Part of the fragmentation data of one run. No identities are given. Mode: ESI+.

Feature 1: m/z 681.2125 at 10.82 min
90.977 Th / 64; 158.965 Th / 122; 216.927 Th / 52; 226.951 Th / 197; 270.979 Th / 87; 294.248 Th / 65; 337.106 Th / 714; 338.107 Th / 126; 365.137 Th / 999; 366.141 Th / 319; 678.252 Th / 54; 678.447 Th / 140; 678.587 Th / 41; 678.643 Th / 189; 678.851 Th / 130; 679.044 Th / 56; 679.247 Th / 43; 679.456 Th / 126; 679.617 Th / 115; 681.217 Th / 621

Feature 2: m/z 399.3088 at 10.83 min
129.989 Th / 164; 197.978 Th / 36; 265.964 Th / 37; 399.309 Th / 999

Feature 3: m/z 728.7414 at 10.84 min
158.965 Th / 71; 216.925 Th / 45; 226.953 Th / 82; 265.961 Th / 52; 685.436 Th / 46; 698.661 Th / 30; 698.864 Th / 44; 699.071 Th / 59; 707.994 Th / 36; 710.831 Th / 30; 714.250 Th / 29; 716.475 Th / 39; 716.874 Th / 36; 717.494 Th / 34; 717.726 Th / 59; 725.496 Th / 106; 725.673 Th / 87; 725.832 Th / 65; 726.083 Th / 36; 726.158 Th / 42; 726.296 Th / 30; 726.484 Th / 38; 728.747 Th / 999

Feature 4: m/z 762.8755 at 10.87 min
158.965 Th / 350; 216.921 Th / 505; 226.952 Th / 999; 352.897 Th / 284; 380.245 Th / 239; 389.253 Th / 217; 409.266 Th / 278; 438.289 Th / 281; 467.311 Th / 604; 496.337 Th / 325; 525.348 Th / 319; 554.371 Th / 423; 583.395 Th / 230; 728.746 Th / 220; 728.991 Th / 230; 737.501 Th / 266; 745.180 Th / 380; 750.503 Th / 227; 750.758 Th / 431; 751.009 Th / 246; 759.538 Th / 220

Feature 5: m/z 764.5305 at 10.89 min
226.953 Th / 10; 380.246 Th / 6; 409.269 Th / 8; 438.792 Th / 6; 447.296 Th / 5; 467.311 Th / 6; 467.817 Th / 5; 496.329 Th / 7; 554.369 Th / 7; 728.995 Th / 5; 737.501 Th / 7; 745.178 Th / 7; 750.506 Th / 6; 750.759 Th / 7; 751.009 Th / 9; 761.514 Th / 7; 761.768 Th / 15; 762.017 Th / 13; 762.264 Th / 10; 762.769 Th / 6; 764.529 Th / 999

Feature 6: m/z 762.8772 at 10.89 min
158.964 Th / 223; 216.923 Th / 321; 226.952 Th / 999; 352.899 Th / 244; 389.252 Th / 234; 409.269 Th / 363; 438.288 Th / 362; 438.782 Th / 206; 447.294 Th / 212; 467.311 Th / 401; 496.331 Th / 358; 496.835 Th / 186; 525.354 Th / 379; 525.849 Th / 194; 554.379 Th / 263; 583.392 Th / 352; 679.461 Th / 196; 737.506 Th / 206; 745.693 Th / 190; 746.094 Th / 202; 750.507 Th / 278; 750.778 Th / 183; 751.014 Th / 332

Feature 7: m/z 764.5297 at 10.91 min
226.952 Th / 13; 409.267 Th / 7; 438.290 Th / 8; 467.310 Th / 9; 496.329 Th / 6; 496.830 Th / 7; 525.351 Th / 6; 554.373 Th / 6; 728.736 Th / 5; 750.510 Th / 6; 750.765 Th / 5; 761.513 Th / 10; 761.763 Th / 10; 762.020 Th / 10; 762.268 Th / 5; 762.514 Th / 6; 764.529 Th / 999

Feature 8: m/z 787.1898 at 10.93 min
226.951 Th / 89; 243.942 Th / 24; 764.196 Th / 853; 764.530 Th / 999; 764.865 Th / 730; 765.200 Th / 399; 765.532 Th / 137; 765.870 Th / 72; 772.307 Th / 21; 772.507 Th / 20; 783.538 Th / 26; 783.875 Th / 38

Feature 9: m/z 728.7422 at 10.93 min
90.978 Th / 35; 129.991 Th / 33; 158.965 Th / 71; 216.921 Th / 45; 226.952 Th / 87; 255.932 Th / 33; 265.966 Th / 51; 320.863 Th / 32; 695.721 Th / 34; 698.656 Th / 46; 698.862 Th / 38; 699.076 Th / 34; 709.984 Th / 42; 716.473 Th / 32; 717.483 Th / 62; 717.738 Th / 34; 724.992 Th / 43; 725.233 Th / 61; 725.491 Th / 164; 725.590 Th / 32; 725.830 Th / 43; 726.160 Th / 54; 726.492 Th / 81; 726.565 Th / 31; 728.745 Th / 999

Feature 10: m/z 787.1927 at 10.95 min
158.966 Th / 22; 226.953 Th / 72; 754.505 Th / 21; 764.195 Th / 834; 764.529 Th / 999; 764.863 Th / 647; 765.198 Th / 348; 765.531 Th / 132; 765.871 Th / 47; 783.539 Th / 67; 783.881 Th / 33; 784.210 Th / 22; 784.549 Th / 23

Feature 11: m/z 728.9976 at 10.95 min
99.085 Th / 32; 129.987 Th / 51; 158.965 Th / 80; 216.920 Th / 34; 226.955 Th / 230; 265.965 Th / 58; 709.992 Th / 43; 717.485 Th / 38; 717.751 Th / 48; 717.991 Th / 52; 725.233 Th / 73; 725.491 Th / 44; 725.728 Th / 34; 725.829 Th / 101; 725.899 Th / 46; 726.168 Th / 30; 726.492 Th / 60; 726.681 Th / 36; 726.898 Th / 53; 728.997 Th / 999

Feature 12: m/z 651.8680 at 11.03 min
90.977 Th / 28; 107.968 Th / 24; 158.964 Th / 109; 175.033 Th / 23; 175.955 Th / 36; 226.952 Th / 259; 242.922 Th / 46; 243.944 Th / 80; 337.106 Th / 999; 338.109 Th / 196; 339.113 Th / 39; 648.445 Th / 85; 648.696 Th / 39; 648.771 Th / 43; 649.114 Th / 56; 649.438 Th / 30; 649.578 Th / 44

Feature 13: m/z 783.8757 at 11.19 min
226.951 Th / 94; 754.518 Th / 39; 754.704 Th / 22; 764.192 Th / 874; 764.530 Th / 999; 764.864 Th / 637; 765.014 Th / 73; 765.199 Th / 236; 765.259 Th / 140; 765.524 Th / 169; 765.767 Th / 86; 765.857 Th / 35; 766.015 Th / 54; 780.280 Th / 24; 780.519 Th / 29; 783.878 Th / 648

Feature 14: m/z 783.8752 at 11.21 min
158.965 Th / 24; 226.953 Th / 81; 265.965 Th / 36; 754.010 Th / 22; 754.265 Th / 24; 764.194 Th / 746; 764.529 Th / 999; 764.762 Th / 26; 764.865 Th / 468; 765.018 Th / 87; 765.199 Th / 277; 765.268 Th / 124; 765.524 Th / 181; 765.762 Th / 59; 765.867 Th / 37; 766.018 Th / 36; 783.877 Th / 764

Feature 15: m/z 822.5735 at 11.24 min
158.965 Th / 13; 216.923 Th / 9; 226.952 Th / 42; 265.965 Th / 21; 467.313 Th / 9; 554.376 Th / 12; 764.195 Th / 23; 764.533 Th / 50; 764.868 Th / 43; 765.205 Th / 15; 765.520 Th / 8; 787.027 Th / 8; 787.286 Th / 21; 787.543 Th / 9; 787.784 Th / 11; 802.039 Th / 8; 802.307 Th / 8; 802.560 Th / 9; 809.054 Th / 13; 809.560 Th / 15; 810.057 Th / 8; 820.048 Th / 18; 820.304 Th / 22; 820.367 Th / 10; 820.557 Th / 22; 820.804 Th / 27; 821.042 Th / 12; 822.573 Th / 999

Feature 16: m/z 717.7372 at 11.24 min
90.978 Th / 33; 158.965 Th / 86; 226.952 Th / 320; 243.944 Th / 93; 379.913 Th / 37; 420.860 Th / 30; 689.863 Th / 44; 690.447 Th / 35; 706.479 Th / 50; 714.477 Th / 30; 714.614 Th / 29; 715.539 Th / 27; 717.738 Th / 999

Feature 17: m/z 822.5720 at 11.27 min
158.966 Th / 17; 226.949 Th / 32; 362.930 Th / 8; 496.330 Th / 8; 764.191 Th / 27; 764.530 Th / 34; 764.854 Th / 33; 765.198 Th / 11; 765.538 Th / 10; 783.880 Th / 10; 787.035 Th / 12; 787.286 Th / 12; 787.525 Th / 18; 787.780 Th / 9; 795.541 Th / 8; 798.515 Th / 7; 802.043 Th / 15; 802.284 Th / 8; 809.034 Th / 9; 809.294 Th / 9; 809.550 Th / 20; 820.046 Th / 11; 820.302 Th / 22; 820.556 Th / 26; 820.745 Th / 8; 820.808 Th / 21; 821.047 Th / 13; 822.572 Th / 999

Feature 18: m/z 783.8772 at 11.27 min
158.966 Th / 16; 226.953 Th / 71; 243.940 Th / 28; 265.963 Th / 27; 362.926 Th / 16; 430.914 Th / 15; 438.290 Th / 14; 447.292 Th / 18; 447.901 Th / 17; 754.516 Th / 23; 754.704 Th / 17; 764.196 Th / 473; 764.462 Th / 25; 764.528 Th / 519; 764.785 Th / 25; 764.863 Th / 308; 765.017 Th / 60; 765.196 Th / 143; 765.269 Th / 93; 765.524 Th / 151; 765.764 Th / 56; 765.877 Th / 27; 766.009 Th / 25; 780.276 Th / 25; 780.521 Th / 33; 780.776 Th / 28; 780.927 Th / 17; 783.878 Th / 999

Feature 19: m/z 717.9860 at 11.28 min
129.988 Th / 42; 158.968 Th / 79; 177.048 Th / 50; 216.921 Th / 45; 226.954 Th / 575; 242.921 Th / 45; 243.940 Th / 109; 265.960 Th / 50; 362.919 Th / 51; 447.907 Th / 57; 466.857 Th / 45; 699.716 Th / 63; 702.451 Th / 53; 706.476 Th / 45; 706.740 Th / 94; 706.985 Th / 90; 707.868 Th / 46; 715.562 Th / 58; 716.266 Th / 49; 716.463 Th / 60; 717.987 Th / 999

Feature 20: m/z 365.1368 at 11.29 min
90.978 Th / 999; 129.987 Th / 43; 158.965 Th / 556; 161.019 Th / 49; 226.952 Th / 208; 243.100 Th / 63; 363.209 Th / 35; 365.137 Th / 961

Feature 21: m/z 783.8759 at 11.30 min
158.966 Th / 23; 226.950 Th / 58; 243.944 Th / 17; 265.965 Th / 16; 362.927 Th / 16; 496.332 Th / 13; 754.257 Th / 14; 754.499 Th / 12; 754.699 Th / 13; 754.768 Th / 17; 764.195 Th / 223; 764.528 Th / 289; 764.860 Th / 181; 765.020 Th / 14; 765.197 Th / 105; 765.268 Th / 103; 765.520 Th / 97; 765.775 Th / 48; 765.854 Th / 12; 766.025 Th / 33; 766.272 Th / 12; 780.020 Th / 12; 780.267 Th / 22; 780.723 Th / 12; 780.909 Th / 13; 781.036 Th / 13; 781.121 Th / 13; 783.877 Th / 999

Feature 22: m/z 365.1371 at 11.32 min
90.978 Th / 999; 105.034 Th / 33; 158.965 Th / 630; 226.954 Th / 327; 243.101 Th / 58; 365.137 Th / 762

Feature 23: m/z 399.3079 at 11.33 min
129.988 Th / 350; 158.964 Th / 43; 399.310 Th / 999

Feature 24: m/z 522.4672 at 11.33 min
108.085 Th / 32; 136.114 Th / 46; 504.451 Th / 34; 505.446 Th / 55; 520.484 Th / 36; 520.555 Th / 32; 522.470 Th / 999

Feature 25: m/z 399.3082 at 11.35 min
90.978 Th / 78; 129.988 Th / 254; 158.964 Th / 48; 397.325 Th / 44; 399.310 Th / 999

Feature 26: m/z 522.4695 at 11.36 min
108.082 Th / 33; 136.111 Th / 89; 252.878 Th / 34; 504.462 Th / 45; 505.462 Th / 45; 507.529 Th / 33; 519.345 Th / 34; 522.470 Th / 999

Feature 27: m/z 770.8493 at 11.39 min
90.979 Th / 46; 129.990 Th / 27; 158.965 Th / 159; 226.953 Th / 999; 227.955 Th / 35; 265.963 Th / 47; 294.939 Th / 80; 362.928 Th / 208; 430.913 Th / 148; 431.916 Th / 28; 728.087 Th / 23; 736.695 Th / 23; 739.757 Th / 20; 745.885 Th / 30; 754.006 Th / 114; 754.261 Th / 129; 754.514 Th / 168; 754.766 Th / 183; 754.904 Th / 33; 755.017 Th / 37; 758.520 Th / 22; 768.040 Th / 22; 768.531 Th / 22; 769.261 Th / 44

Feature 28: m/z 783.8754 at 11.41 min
158.968 Th / 11; 186.125 Th / 6; 226.953 Th / 34; 243.943 Th / 7; 265.961 Th / 14; 313.201 Th / 7; 409.267 Th / 7; 438.290 Th / 8; 554.368 Th / 5; 754.009 Th / 8; 754.258 Th / 7; 754.514 Th / 7; 764.194 Th / 75; 764.530 Th / 73; 764.864 Th / 42; 765.025 Th / 27; 765.199 Th / 21; 765.267 Th / 36; 765.523 Th / 52; 765.765 Th / 24; 766.021 Th / 12; 766.282 Th / 8; 780.020 Th / 7; 780.273 Th / 10; 780.514 Th / 11; 780.773 Th / 6; 782.306 Th / 5; 783.877 Th / 999

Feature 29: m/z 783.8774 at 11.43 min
226.952 Th / 29; 265.964 Th / 9; 409.271 Th / 6; 496.332 Th / 6; 505.341 Th / 7; 554.372 Th / 8; 754.268 Th / 8; 754.511 Th / 8; 764.200 Th / 30; 764.527 Th / 50; 764.862 Th / 32; 765.019 Th / 14; 765.197 Th / 14; 765.270 Th / 42; 765.522 Th / 37; 765.772 Th / 21; 766.029 Th / 7; 766.514 Th / 5; 769.523 Th / 6; 780.037 Th / 5; 780.269 Th / 9; 780.527 Th / 9; 780.771 Th / 7; 781.516 Th / 5; 782.367 Th / 6; 783.877 Th / 999

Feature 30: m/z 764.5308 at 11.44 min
90.978 Th / 18; 158.963 Th / 25; 216.922 Th / 13; 226.951 Th / 103; 354.893 Th / 10; 438.290 Th / 14; 554.363 Th / 9; 728.480 Th / 12; 728.746 Th / 13; 728.999 Th / 17; 736.886 Th / 19; 737.095 Th / 12; 743.523 Th / 11; 743.763 Th / 10; 744.008 Th / 16; 746.753 Th / 15; 747.508 Th / 15; 751.007 Th / 10; 754.521 Th / 11; 754.696 Th / 12; 760.633 Th / 11; 761.502 Th / 12; 761.634 Th / 10; 761.760 Th / 9; 764.530 Th / 999

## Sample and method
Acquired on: impact
Sample: method: C18 reverse phase, positive ESI, Bruker Maxis Impact; run type: blank
Dataset: SEED Grants - - Fecal
